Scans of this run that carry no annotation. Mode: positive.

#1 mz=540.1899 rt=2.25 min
121.064 (4)
125.059 (4)
149.059 (15)
153.089 (7)
177.053 (14)
181.084 (12)
207.062 (3)
208.065 (4)
209.079 (100)
210.082 (13)
219.101 (7)
227.168 (4)
312.097 (4)
537.216 (11)

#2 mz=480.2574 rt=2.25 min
81.069 (11)
121.064 (45)
121.099 (12)
127.033 (8)
135.116 (8)
149.095 (31)
152.105 (55)
177.055 (11)
195.055 (6)
293.139 (7)
325.145 (7)
329.153 (7)
462.237 (7)
480.259 (100)

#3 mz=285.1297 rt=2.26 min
109.100 (3)
140.983 (2)
149.094 (2)
159.065 (2)
187.066 (2)
191.105 (2)
207.135 (3)
219.017 (2)
222.042 (3)
222.154 (2)
231.042 (2)
249.149 (2)
267.149 (2)
285.130 (100)

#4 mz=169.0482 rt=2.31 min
84.958 (11)
109.066 (12)
111.039 (16)
125.059 (28)
126.063 (7)
126.096 (5)
137.059 (10)
139.982 (11)
145.995 (11)
148.021 (13)
151.029 (13)
169.051 (100)

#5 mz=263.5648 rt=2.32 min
124.990 (7)
143.001 (6)
153.054 (6)
161.014 (7)
171.066 (4)
179.024 (5)
181.049 (100)
182.048 (5)
185.012 (7)
187.094 (6)
203.022 (22)
221.032 (14)
252.055 (19)
261.061 (28)

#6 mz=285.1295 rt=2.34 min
153.053 (1)
161.009 (1)
177.007 (1)
179.020 (1)
181.048 (9)
221.031 (3)
227.083 (1)
229.069 (2)
245.034 (2)
252.055 (7)
261.061 (12)
263.049 (1)
264.072 (1)
285.129 (100)

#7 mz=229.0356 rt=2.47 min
87.011 (38)
93.074 (45)
96.086 (33)
159.045 (54)
175.038 (100)
182.972 (33)
185.055 (67)
199.039 (45)
199.072 (35)
201.059 (53)
204.974 (73)
211.077 (48)
213.052 (91)
214.061 (92)

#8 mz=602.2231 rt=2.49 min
175.038 (10)
177.063 (7)
190.085 (11)
205.047 (7)
207.066 (27)
234.112 (100)
235.112 (19)
259.031 (6)
319.052 (6)
396.170 (18)
397.159 (6)
599.197 (9)
599.274 (7)
602.226 (87)

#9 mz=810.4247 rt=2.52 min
137.058 (5)
167.066 (4)
177.055 (4)
207.063 (15)
249.112 (8)
250.116 (5)
347.081 (6)
491.138 (5)
605.221 (5)
722.377 (5)
807.198 (12)
807.272 (5)
808.193 (4)
810.428 (100)

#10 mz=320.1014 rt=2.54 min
133.035 (16)
167.071 (100)
169.093 (12)
204.087 (12)
213.102 (13)
223.018 (16)
230.090 (13)
281.082 (11)
290.092 (24)
293.069 (13)
296.105 (11)
311.085 (23)
315.383 (11)
320.102 (30)

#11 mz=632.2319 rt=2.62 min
129.100 (6)
151.075 (7)
175.039 (6)
177.054 (5)
205.071 (5)
207.064 (17)
220.098 (9)
264.122 (100)
265.128 (21)
342.095 (5)
369.117 (8)
629.230 (6)
629.663 (7)
632.231 (47)

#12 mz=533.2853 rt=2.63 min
119.048 (3)
147.044 (11)
160.074 (13)
175.037 (26)
177.053 (5)
179.072 (3)
205.130 (3)
207.064 (100)
208.068 (15)
325.110 (2)
351.106 (4)
355.114 (2)
369.116 (9)
533.284 (58)

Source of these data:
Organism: Citrus sinensis
Instrument: maXis 4G
Preparation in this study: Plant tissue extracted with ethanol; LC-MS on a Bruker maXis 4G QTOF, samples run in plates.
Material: Budwood
Strain: Temple
Genotype: rootstock: Cleopatra Mandarin
Hlb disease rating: 3.5
Study: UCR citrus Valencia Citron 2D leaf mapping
